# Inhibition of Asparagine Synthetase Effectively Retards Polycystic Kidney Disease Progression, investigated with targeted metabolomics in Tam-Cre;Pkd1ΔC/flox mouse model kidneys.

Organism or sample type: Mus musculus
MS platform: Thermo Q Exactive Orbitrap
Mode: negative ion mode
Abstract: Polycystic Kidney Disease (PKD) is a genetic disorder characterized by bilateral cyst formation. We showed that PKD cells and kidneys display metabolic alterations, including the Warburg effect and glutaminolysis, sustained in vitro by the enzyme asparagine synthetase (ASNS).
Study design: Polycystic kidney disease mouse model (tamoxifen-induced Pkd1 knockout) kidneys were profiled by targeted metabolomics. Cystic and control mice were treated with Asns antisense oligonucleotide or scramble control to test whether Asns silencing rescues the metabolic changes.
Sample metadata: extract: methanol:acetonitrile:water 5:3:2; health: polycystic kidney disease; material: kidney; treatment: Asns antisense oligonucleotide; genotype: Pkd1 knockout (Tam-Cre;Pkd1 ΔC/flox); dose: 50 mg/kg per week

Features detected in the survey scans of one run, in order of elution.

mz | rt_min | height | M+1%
789.548 | 2.72 | 6.4e4 | -
397.255 | 2.72 | 6.2e4 | -
677.449 | 2.72 | 6.0e4 | -
257.139 | 2.72 | 5.7e4 | -
911.565 | 2.73 | 2.1e5 | -
85.057 | 2.73 | 7.5e4 | -
315.145 | 2.73 | 7.5e4 | -
417.322 | 2.73 | 6.7e4 | -
277.184 | 2.73 | 6.4e4 | -
306.201 | 2.73 | 6.1e4 | -
419.320 | 2.73 | 6.0e4 | -
615.360 | 2.73 | 5.6e4 | -
160.937 | 2.74 | 9.4e4 | -
599.381 | 2.74 | 6.9e4 | -
96.009 | 2.74 | 6.1e4 | -
457.317 | 2.74 | 2.9e5 | -
631.513 | 2.74 | 8.6e4 | -
297.244 | 2.74 | 2.5e5 | 23
301.217 | 2.74 | 2.1e5 | -
389.335 | 2.75 | 1.1e5 | -
239.023 | 2.75 | 9.7e4 | -
299.223 | 2.75 | 6.9e4 | -
727.610 | 2.75 | 2.6e5 | 45
369.301 | 2.75 | 1.4e5 | -
349.205 | 2.75 | 1.1e5 | -
114.020 | 2.75 | 1.0e5 | -
408.269 | 2.75 | 6.4e4 | -
78.919 | 2.76 | 5.9e5 | -
415.325 | 2.76 | 1.2e5 | -
160.937 | 2.76 | 8.6e4 | -
213.150 | 2.76 | 7.9e4 | -
367.254 | 2.76 | 5.3e4 | -
767.514 | 2.76 | 2.2e5 | 29
115.051 | 2.76 | 8.0e4 | -
341.197 | 2.76 | 6.9e4 | -
245.067 | 2.76 | 5.3e4 | -
339.327 | 2.77 | 2.3e5 | 29
868.607 | 2.77 | 1.7e5 | -
365.246 | 2.77 | 1.6e5 | -
812.536 | 2.77 | 1.5e5 | -
785.524 | 2.77 | 1.1e5 | -
816.532 | 2.77 | 5.4e4 | -
772.527 | 2.77 | 3.9e5 | -
836.538 | 2.77 | 2.7e5 | -
841.579 | 2.77 | 2.3e5 | -
742.539 | 2.77 | 1.6e5 | -
786.529 | 2.77 | 1.5e5 | -
762.584 | 2.77 | 1.3e5 | -
82.834 | 2.77 | 1.3e5 | -
826.560 | 2.77 | 1.2e5 | -
173.082 | 2.77 | 1.1e5 | -
846.617 | 2.77 | 1.1e5 | -
803.563 | 2.77 | 9.9e4 | -
390.331 | 2.77 | 8.9e4 | -
551.363 | 2.77 | 8.0e4 | -
103.040 | 2.77 | 7.9e4 | -
453.395 | 2.77 | 7.5e4 | -
838.433 | 2.77 | 7.4e4 | -
160.937 | 2.77 | 7.4e4 | -
369.268 | 2.77 | 7.3e4 | -
820.563 | 2.77 | 7.1e4 | -
839.563 | 2.77 | 7.1e4 | -
405.304 | 2.77 | 6.9e4 | -
712.490 | 2.77 | 5.6e4 | -
331.140 | 2.77 | 5.5e4 | -
134.035 | 2.77 | 5.4e4 | -
136.863 | 2.78 | 1.6e5 | -
851.564 | 2.78 | 9.8e4 | -
243.124 | 2.78 | 8.0e4 | -
713.494 | 2.78 | 7.1e4 | -
792.553 | 2.78 | 6.5e4 | -
174.049 | 2.78 | 5.8e4 | -
367.273 | 2.78 | 5.3e4 | -
736.492 | 2.78 | 2.2e5 | -
476.278 | 2.78 | 2.2e5 | 27
411.348 | 2.78 | 1.8e5 | -
594.375 | 2.78 | 1.8e5 | -
241.072 | 2.78 | 1.6e5 | -
315.210 | 2.78 | 1.2e5 | -
199.061 | 2.78 | 1.0e5 | -
325.238 | 2.78 | 6.8e4 | -
753.625 | 2.79 | 3.1e5 | 67
375.221 | 2.79 | 2.0e5 | -
67.726 | 2.79 | 1.6e5 | -
441.341 | 2.79 | 1.3e5 | -
659.544 | 2.79 | 1.0e5 | -
787.533 | 2.79 | 8.7e4 | -
361.236 | 2.79 | 7.6e4 | -
660.547 | 2.79 | 7.4e4 | -
874.491 | 2.79 | 7.3e4 | -
157.051 | 2.79 | 1.4e5 | -
837.542 | 2.79 | 1.1e5 | -
613.395 | 2.79 | 1.0e5 | -
726.501 | 2.79 | 7.4e4 | -
140.986 | 2.80 | 7.6e4 | -
239.060 | 2.80 | 3.0e5 | -
135.971 | 2.80 | 6.6e4 | -
451.325 | 2.80 | 6.5e4 | -
389.331 | 2.81 | 2.1e5 | -
223.028 | 2.81 | 1.5e5 | -
